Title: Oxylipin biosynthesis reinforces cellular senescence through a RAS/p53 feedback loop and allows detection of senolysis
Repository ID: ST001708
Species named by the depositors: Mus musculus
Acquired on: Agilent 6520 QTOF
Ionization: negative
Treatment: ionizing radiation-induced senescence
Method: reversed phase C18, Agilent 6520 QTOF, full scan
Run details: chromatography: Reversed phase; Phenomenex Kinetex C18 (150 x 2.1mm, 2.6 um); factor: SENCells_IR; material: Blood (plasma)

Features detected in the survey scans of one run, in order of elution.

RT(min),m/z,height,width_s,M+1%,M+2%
29.60,869.588,1.2e3,30,-,-
29.60,369.216,8.9e2,10,-,-
29.60,770.865,7.8e2,14,-,-
29.61,579.510,1.7e3,22,-,-
29.61,535.473,1.6e3,12,-,-
29.61,691.588,1.0e3,15,-,-
29.61,433.335,1.0e3,9,-,-
29.63,137.094,1.6e3,18,-,-
29.65,777.439,1.8e3,40,-,-
29.65,826.597,1.3e3,14,-,-
29.65,723.540,1.3e3,24,-,-
29.65,862.565,1.3e3,11,-,-
29.65,765.584,1.3e3,23,-,-
29.66,297.242,1.8e3,12,-,-
29.66,279.232,1.1e3,27,-,-
29.66,702.559,8.5e2,15,-,-
29.66,735.598,8.0e2,8,-,-
29.68,89.027,1.4e3,12,-,-
29.68,395.330,1.0e3,7,-,-
29.68,707.582,9.4e2,10,-,-
29.70,847.667,1.8e3,18,-,-
29.70,1025.165,9.0e2,15,-,-
29.70,696.413,7.7e2,11,-,-
29.71,165.091,1.0e3,12,-,-
29.71,523.431,8.1e2,11,-,-
29.73,777.563,1.7e3,8,-,-
29.73,563.519,1.5e3,12,-,-
29.73,578.520,1.4e3,27,-,-
29.73,279.091,9.6e2,9,-,-
29.73,123.045,8.8e2,18,-,-
29.75,507.366,1.7e3,15,-,-
29.75,771.653,1.4e3,11,-,-
29.75,823.636,1.2e3,9,-,-
29.75,679.579,1.0e3,18,-,-
29.76,739.526,2.0e3,15,-,-
29.76,297.242,1.9e3,14,-,-
29.76,432.340,1.1e3,96,-,-
29.76,368.360,1.1e3,35,-,-
29.76,506.455,9.2e2,15,-,-
29.76,645.568,9.0e2,16,-,-
29.78,129.089,1.6e3,12,-,-
29.78,409.337,1.4e3,6,-,-
29.78,595.497,8.7e2,7,-,-
29.80,821.545,1.8e3,13,-,-
29.80,293.176,1.7e3,85,-,-
29.80,814.553,1.7e3,30,-,-
29.80,804.451,1.5e3,27,-,-
29.80,709.555,1.4e3,6,-,-
29.80,937.666,1.2e3,12,-,-
29.80,651.519,1.0e3,11,-,-
29.81,844.583,1.5e3,23,-,-
29.81,507.439,1.2e3,15,-,-
29.81,807.643,1.0e3,9,-,-
29.83,705.537,1.5e3,11,-,-
29.83,549.511,1.2e3,16,-,-
29.83,173.075,1.2e3,7,-,-
29.83,772.654,1.1e3,21,-,-
29.85,737.548,1.9e3,21,-,-
29.85,818.572,1.8e3,7,-,-
29.85,888.568,1.7e3,36,-,-
29.85,432.320,1.7e3,27,-,-
29.85,757.596,1.6e3,10,-,-
29.85,637.459,1.3e3,26,-,-
29.85,875.706,1.2e3,13,-,-
29.85,425.324,1.2e3,10,-,-
29.85,898.581,1.0e3,12,-,-
29.85,781.579,9.7e2,8,-,-
29.85,783.510,9.4e2,15,-,-
29.85,623.501,8.8e2,4,-,-
29.86,523.428,8.7e2,6,-,-
29.88,133.051,1.3e3,67,-,-
29.88,179.106,1.2e3,8,-,-
29.88,241.145,1.1e3,9,-,-
29.88,740.526,1.0e3,27,-,-
29.88,163.110,9.6e2,7,-,-
29.88,193.155,7.6e2,19,-,-
29.90,795.418,2.1e3,42,-,-
29.90,755.549,1.8e3,9,-,-
29.90,288.995,1.3e3,36,-,-
29.90,185.080,1.2e3,23,-,-
29.90,907.703,1.2e3,20,-,-
29.90,811.542,1.0e3,15,-,-
29.90,409.324,9.6e2,6,-,-
29.90,740.539,8.5e2,10,-,-
29.92,221.153,1.9e3,7,-,-
29.92,479.439,1.7e3,10,-,-
29.92,764.539,1.6e3,9,-,-
29.92,906.645,8.4e2,8,-,-
29.93,777.565,1.6e3,36,-,-
29.93,714.508,1.3e3,8,-,-
29.93,167.141,8.9e2,11,-,-
29.95,839.575,2.2e3,7,-,-
29.95,717.550,1.7e3,13,-,-
29.95,539.397,1.2e3,12,-,-
29.97,297.237,1.7e3,13,-,-
29.97,171.066,1.3e3,25,-,-
29.97,89.027,1.3e3,14,-,-
29.97,165.126,1.3e3,56,-,-
29.97,663.587,1.1e3,13,-,-
29.97,780.557,8.8e2,7,-,-
